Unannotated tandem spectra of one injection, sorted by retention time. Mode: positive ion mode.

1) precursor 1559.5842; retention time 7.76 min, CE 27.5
over 25%: m/z 778.5408, 769.4799, 719.4638, 646.4866, 645.4902, 596.4824, 595.4695, 184.0731, 146.9821
5 to 25%: m/z 573.4943

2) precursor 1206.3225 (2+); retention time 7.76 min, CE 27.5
over 25%: m/z 828.5526, 769.4803, 646.4908, 645.4877, 595.4720
5 to 25%: m/z 829.5574, 778.5374, 770.4813, 719.4658, 573.4908

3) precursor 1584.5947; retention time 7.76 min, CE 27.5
over 25%: m/z 778.5399, 769.4814, 719.4641, 645.4872, 595.4713, 146.9822
5 to 25%: m/z 828.5541, 596.4758, 573.4883, 198.0899

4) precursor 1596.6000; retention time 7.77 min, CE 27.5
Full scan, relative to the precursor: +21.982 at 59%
over 25%: m/z 645.4922, 619.4653, 595.4755, 430.4868, 403.0930, 184.0737, 175.3474, 146.9821
5 to 25%: m/z 217.4319, 198.0903

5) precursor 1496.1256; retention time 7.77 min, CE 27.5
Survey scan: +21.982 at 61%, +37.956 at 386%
over 25%: m/z 184.0740
5 to 25%: m/z 1105.2880, 721.8455, 645.4940, 569.6398, 506.7197, 395.1661, 356.1679, 198.1225, 185.0776

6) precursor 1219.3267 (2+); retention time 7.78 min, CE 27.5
over 25%: m/z 828.5600, 769.4799, 646.4893, 645.4905, 620.4732, 619.4744
5 to 25%: m/z 1824.9021, 1095.4941, 829.5651, 595.4699

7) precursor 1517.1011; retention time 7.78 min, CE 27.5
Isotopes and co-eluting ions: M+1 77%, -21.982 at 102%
over 25%: m/z 1014.9085, 769.4726, 711.5383, 652.4664, 645.4822, 528.4768, 392.1982, 245.9455, 184.0746, 146.9828

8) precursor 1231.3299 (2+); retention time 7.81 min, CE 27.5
over 25%: m/z 828.5543, 769.4812, 646.4919, 645.4880
5 to 25%: m/z 829.5555, 770.4756, 623.5102
up to 5%: m/z 1544.6975, 1313.1968, 337.2760

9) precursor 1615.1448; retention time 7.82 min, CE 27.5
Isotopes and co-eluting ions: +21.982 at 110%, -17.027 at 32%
over 25%: m/z 184.0740
5 to 25%: m/z 185.0778
up to 5%: m/z 769.4868, 756.5693, 125.0000

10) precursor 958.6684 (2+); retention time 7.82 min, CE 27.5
over 25%: m/z 309.2796
5 to 25%: m/z 690.9388, 310.2827, 133.0857
up to 5%: m/z 1008.0925, 306.3998, 297.7081, 197.9467, 197.2791, 177.1126

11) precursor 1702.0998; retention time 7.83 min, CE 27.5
over 25%: m/z 1671.6726, 771.0611, 770.4849, 769.4900, 671.2209, 646.4934, 645.4849, 271.4724, 146.9819
5 to 25%: m/z 882.0565

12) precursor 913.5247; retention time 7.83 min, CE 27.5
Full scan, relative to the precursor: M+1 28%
over 25%: m/z 769.4769, 645.4883, 146.9826, 91.9526, 86.0968
5 to 25%: m/z 324.0663, 224.8247, 184.8253, 127.0253

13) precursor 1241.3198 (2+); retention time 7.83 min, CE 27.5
over 25%: m/z 1992.8546, 1426.3981, 842.0241, 828.5480, 770.4750, 723.6916, 646.4974, 645.4897, 595.4732, 579.5486

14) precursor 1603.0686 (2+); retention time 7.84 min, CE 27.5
over 25%: m/z 2399.6372, 1388.7455, 778.5527, 645.4905, 604.6396, 595.4695, 351.3983, 295.8075, 266.5120

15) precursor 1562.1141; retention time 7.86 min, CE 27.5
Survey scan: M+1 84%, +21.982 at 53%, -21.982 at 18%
over 25%: m/z 184.0739
5 to 25%: m/z 185.0775
up to 5%: m/z 756.5553, 146.9821, 124.9997

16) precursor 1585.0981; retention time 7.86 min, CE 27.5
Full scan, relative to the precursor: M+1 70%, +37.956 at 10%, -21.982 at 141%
over 25%: m/z 778.5471, 769.4849, 720.4702, 719.4627, 646.4937, 645.4878, 596.4749, 595.4727, 146.9822
5 to 25%: m/z 779.5372

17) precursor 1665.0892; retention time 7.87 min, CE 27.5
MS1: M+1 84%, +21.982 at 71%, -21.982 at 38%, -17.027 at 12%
over 25%: m/z 184.0740
5 to 25%: m/z 746.4860, 622.4933, 621.4892, 146.9823
up to 5%: m/z 901.6962, 890.9745, 806.5756, 805.5659, 125.0003

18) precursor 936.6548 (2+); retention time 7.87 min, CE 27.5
over 25%: m/z 309.2795
5 to 25%: m/z 591.8766, 356.6191, 180.7459, 133.0859
up to 5%: m/z 211.6398, 198.9477, 184.0750

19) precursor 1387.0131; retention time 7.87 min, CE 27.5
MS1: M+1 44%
over 25%: m/z 942.3079, 645.4909
5 to 25%: m/z 1095.9944, 204.0873, 146.9824

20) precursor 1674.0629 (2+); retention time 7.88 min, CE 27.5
over 25%: m/z 1994.6239, 934.4789, 740.3526, 645.4844, 621.4821, 407.9505, 359.7228, 357.7946, 260.4699, 241.4286

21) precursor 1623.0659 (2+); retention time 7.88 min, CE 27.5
over 25%: m/z 3181.3628, 2406.6677, 804.5574, 645.4808, 621.4918, 595.4675, 338.4547, 284.3196, 278.6831

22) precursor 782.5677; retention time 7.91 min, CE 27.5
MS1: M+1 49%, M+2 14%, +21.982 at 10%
over 25%: m/z 184.0741
up to 5%: m/z 86.0967

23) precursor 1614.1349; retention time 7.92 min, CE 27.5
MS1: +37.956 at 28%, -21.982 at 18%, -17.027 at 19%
over 25%: m/z 184.0739
5 to 25%: m/z 1145.1263, 675.1258, 646.4953, 621.4863, 602.3841, 146.9816
up to 5%: m/z 557.5989, 406.9462, 185.0767

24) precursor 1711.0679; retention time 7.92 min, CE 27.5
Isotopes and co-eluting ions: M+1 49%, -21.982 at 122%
over 25%: m/z 804.5652, 745.4876, 645.4908, 621.4861, 146.9815
5 to 25%: m/z 289.6434, 286.9902, 221.1633, 216.1736, 212.6771

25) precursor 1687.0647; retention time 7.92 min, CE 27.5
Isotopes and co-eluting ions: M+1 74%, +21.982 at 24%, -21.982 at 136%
over 25%: m/z 804.5558, 746.4876, 745.4829, 645.4908, 623.4995, 622.4944, 621.4847, 599.5069, 184.0742, 146.9822

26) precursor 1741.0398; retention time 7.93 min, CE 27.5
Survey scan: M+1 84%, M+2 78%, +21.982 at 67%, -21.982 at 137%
over 25%: m/z 621.4891, 283.0206, 184.0736
5 to 25%: m/z 1362.3750, 1111.3069, 419.2207, 411.2050, 255.8795, 152.8311, 146.9821

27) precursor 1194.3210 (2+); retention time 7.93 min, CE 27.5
over 25%: m/z 968.5770, 863.7153, 804.8282, 804.5549, 778.5347, 745.4833, 645.4836, 621.4908, 599.4982, 595.4745

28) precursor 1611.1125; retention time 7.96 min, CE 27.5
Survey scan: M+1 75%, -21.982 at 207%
over 25%: m/z 770.4810, 769.4820, 745.4802, 646.4927, 645.4868, 622.4923, 621.4866, 146.9821
5 to 25%: m/z 804.5563, 599.5068

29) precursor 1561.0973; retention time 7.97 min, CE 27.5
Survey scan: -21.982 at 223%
over 25%: m/z 805.5530, 804.5565, 719.4630, 622.4915, 621.4911, 596.4789, 595.4728, 184.0736, 146.9820
5 to 25%: m/z 720.4714

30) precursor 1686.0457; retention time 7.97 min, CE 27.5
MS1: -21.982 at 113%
over 25%: m/z 804.5566, 745.4820, 696.5058, 695.5035, 645.4882, 622.4923, 621.4861, 595.4747, 184.0737, 146.9817

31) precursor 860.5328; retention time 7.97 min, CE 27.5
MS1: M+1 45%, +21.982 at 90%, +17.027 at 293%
over 25%: m/z 186.0787, 185.0779, 184.0739
5 to 25%: m/z 592.5085, 572.1889, 556.8785, 314.2779, 313.2757, 114.9713, 91.9487

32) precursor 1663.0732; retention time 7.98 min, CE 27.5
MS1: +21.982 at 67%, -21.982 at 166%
over 25%: m/z 621.4902, 184.0739, 146.9818
5 to 25%: m/z 804.5614, 745.4772, 696.5079, 695.4978, 623.4991, 622.4904, 599.5060

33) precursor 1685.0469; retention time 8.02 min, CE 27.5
over 25%: m/z 695.5067, 645.4872, 621.4858, 520.9659, 466.5345, 461.5368, 355.8875, 146.9819
5 to 25%: m/z 168.8749, 120.6493

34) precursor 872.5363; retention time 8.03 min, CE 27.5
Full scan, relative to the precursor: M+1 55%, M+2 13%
over 25%: m/z 745.4791, 621.4880, 146.9822, 86.0967
5 to 25%: m/z 804.5571, 599.5051, 465.2371, 91.9529
up to 5%: m/z 89.0603, 69.0539

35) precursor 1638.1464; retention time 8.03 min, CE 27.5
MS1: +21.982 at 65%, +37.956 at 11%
over 25%: m/z 184.0739
up to 5%: m/z 1610.8446, 1530.7814, 856.5913, 836.6274, 745.1312, 622.4863, 621.4850, 146.9829, 124.9997

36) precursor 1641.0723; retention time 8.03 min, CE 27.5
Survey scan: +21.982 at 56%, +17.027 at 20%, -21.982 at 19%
over 25%: m/z 184.0739
5 to 25%: m/z 622.4915, 621.4911, 185.0770, 146.9816
up to 5%: m/z 1569.6219, 1236.0089, 754.8869, 745.4853, 508.4612

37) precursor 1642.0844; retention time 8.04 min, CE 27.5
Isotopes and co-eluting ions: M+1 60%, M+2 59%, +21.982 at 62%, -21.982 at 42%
over 25%: m/z 184.0740
5 to 25%: m/z 1530.5022, 1530.1554, 829.8923, 779.1268, 655.3182, 621.4912, 609.4260, 185.0771, 146.9817

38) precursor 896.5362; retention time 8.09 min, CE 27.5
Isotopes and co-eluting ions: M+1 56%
over 25%: m/z 769.4794, 645.4879, 146.9822, 86.0968
5 to 25%: m/z 828.5480, 623.5023, 133.0862, 91.9550, 91.9489
up to 5%: m/z 651.2018

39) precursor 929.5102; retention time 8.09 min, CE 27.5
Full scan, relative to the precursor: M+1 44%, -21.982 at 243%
over 25%: m/z 286.9910
5 to 25%: m/z 929.5190, 305.0019, 91.9509
up to 5%: m/z 697.4109, 485.2054, 309.2794, 298.8735, 268.9815, 89.0598

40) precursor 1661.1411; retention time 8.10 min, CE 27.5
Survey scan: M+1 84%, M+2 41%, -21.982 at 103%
over 25%: m/z 745.4840, 696.5096, 695.5042, 645.4938, 621.4840, 146.9816
5 to 25%: m/z 1080.3455, 804.5546, 788.0200, 646.3433

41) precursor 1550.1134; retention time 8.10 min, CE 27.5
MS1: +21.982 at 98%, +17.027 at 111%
over 25%: m/z 184.0740
5 to 25%: m/z 806.1973, 663.9324, 528.7874, 342.9599, 207.1080, 197.1894, 191.5833, 169.4952, 157.8609

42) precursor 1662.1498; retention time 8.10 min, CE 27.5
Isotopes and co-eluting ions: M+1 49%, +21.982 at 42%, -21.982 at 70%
over 25%: m/z 746.4875, 696.5105, 622.4957, 621.4860, 184.0736, 146.9813
5 to 25%: m/z 745.4725, 695.5051, 645.4839, 596.4045

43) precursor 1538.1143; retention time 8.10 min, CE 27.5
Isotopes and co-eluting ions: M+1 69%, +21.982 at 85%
over 25%: m/z 184.0740
5 to 25%: m/z 1173.4625, 461.8107, 324.0481, 198.3531, 186.7877, 169.6457, 168.4029, 164.9155

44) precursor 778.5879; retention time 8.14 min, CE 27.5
over 25%: m/z 595.4716, 184.0740, 146.9823, 86.0967
5 to 25%: m/z 719.4654, 573.4904
up to 5%: m/z 463.2234, 185.0774, 95.0859, 91.9516

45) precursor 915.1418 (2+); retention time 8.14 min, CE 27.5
over 25%: m/z 309.2795
5 to 25%: m/z 1377.8453, 1311.1847, 797.8319, 779.5557, 779.2578, 504.9023, 355.2415, 310.2828, 133.0861

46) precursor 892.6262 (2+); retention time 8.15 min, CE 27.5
over 25%: m/z 310.2831, 309.2794
5 to 25%: m/z 1360.7482, 1190.7162, 396.9975, 347.4943, 205.2486, 175.0573, 133.0860
up to 5%: m/z 138.0939

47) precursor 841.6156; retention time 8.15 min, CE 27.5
over 25%: m/z 691.0663, 648.6660, 184.0752, 114.0266, 91.9494, 89.0608

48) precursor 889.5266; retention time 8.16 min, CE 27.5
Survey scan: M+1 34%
over 25%: m/z 745.4674, 621.4832, 408.4403, 304.9858, 146.9821, 131.8467, 91.9541, 91.9482, 89.0600, 86.0966

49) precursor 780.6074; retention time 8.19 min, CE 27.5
over 25%: m/z 184.0739
5 to 25%: m/z 597.4782, 146.9822, 86.0966
up to 5%: m/z 721.4701, 596.4741, 575.4968, 185.0775

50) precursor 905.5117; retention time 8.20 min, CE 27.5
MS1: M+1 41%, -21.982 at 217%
over 25%: m/z 905.5132, 286.9913
5 to 25%: m/z 470.5393, 348.2863, 305.0005, 164.8087, 148.0487, 146.9831, 91.9535, 91.9480

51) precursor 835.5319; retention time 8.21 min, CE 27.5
over 25%: m/z 185.0775, 184.0740
5 to 25%: m/z 186.0781, 146.9827, 91.9507, 86.0968
up to 5%: m/z 708.4698, 584.4807, 469.3401, 87.1000

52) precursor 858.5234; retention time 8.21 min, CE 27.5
over 25%: m/z 184.0740
5 to 25%: m/z 185.0776, 86.0969
up to 5%: m/z 283.0198, 186.0784, 91.9493

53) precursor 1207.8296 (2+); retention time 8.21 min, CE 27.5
over 25%: m/z 1742.5809, 719.4705, 596.4729, 595.4775, 431.3623, 228.3236, 210.1942

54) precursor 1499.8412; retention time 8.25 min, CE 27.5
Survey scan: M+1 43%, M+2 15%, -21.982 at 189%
over 25%: m/z 1192.7546, 184.0739
5 to 25%: m/z 1191.7505, 989.6563
up to 5%: m/z 1455.8501, 1359.7422, 997.7613, 988.6620, 235.2294, 125.0007

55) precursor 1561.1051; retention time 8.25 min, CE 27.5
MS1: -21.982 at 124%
over 25%: m/z 184.0739
5 to 25%: m/z 720.4681, 622.4896, 621.4892, 597.4794, 596.4774, 595.4745, 146.9824
up to 5%: m/z 756.5525, 745.4819

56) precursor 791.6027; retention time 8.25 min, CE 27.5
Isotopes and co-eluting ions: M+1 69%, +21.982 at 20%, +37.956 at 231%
over 25%: m/z 184.0740
5 to 25%: m/z 86.0968
up to 5%: m/z 608.4725, 146.9822, 91.9504

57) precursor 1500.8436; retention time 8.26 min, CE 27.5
over 25%: m/z 184.0739
5 to 25%: m/z 1193.7601, 1192.7561
up to 5%: m/z 1191.7297, 990.6609, 989.6769, 744.5436, 659.3552, 198.0878, 125.0004

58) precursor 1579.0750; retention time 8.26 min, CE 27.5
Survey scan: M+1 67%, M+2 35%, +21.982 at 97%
over 25%: m/z 184.0739
5 to 25%: m/z 1313.8617, 1260.0828, 1134.2643, 677.4066, 595.4744, 226.6007, 214.3039, 185.0766, 146.9816

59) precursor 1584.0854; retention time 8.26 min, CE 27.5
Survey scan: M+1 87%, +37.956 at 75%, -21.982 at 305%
over 25%: m/z 1511.1837, 938.6069, 828.5666, 778.5364, 769.4988, 719.4667, 645.4835, 644.5469, 595.4726, 146.9821

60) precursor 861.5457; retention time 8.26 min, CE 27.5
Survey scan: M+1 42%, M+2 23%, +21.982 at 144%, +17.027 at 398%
over 25%: m/z 596.4725, 491.8275, 379.3951, 345.9728, 326.0229, 195.1337, 146.9825, 95.0857, 91.9492, 81.0704

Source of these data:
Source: Mus musculus
MS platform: Thermo Q Exactive Orbitrap
Medium: high-fat diet
Material: blood plasma
Treatment: dimethyl fumarate
Run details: sample source: Plasma; chromatography: Reversed phase; Thermo Acclaim C30 (150 x 2.1mm,3um); diet: HFD
Study: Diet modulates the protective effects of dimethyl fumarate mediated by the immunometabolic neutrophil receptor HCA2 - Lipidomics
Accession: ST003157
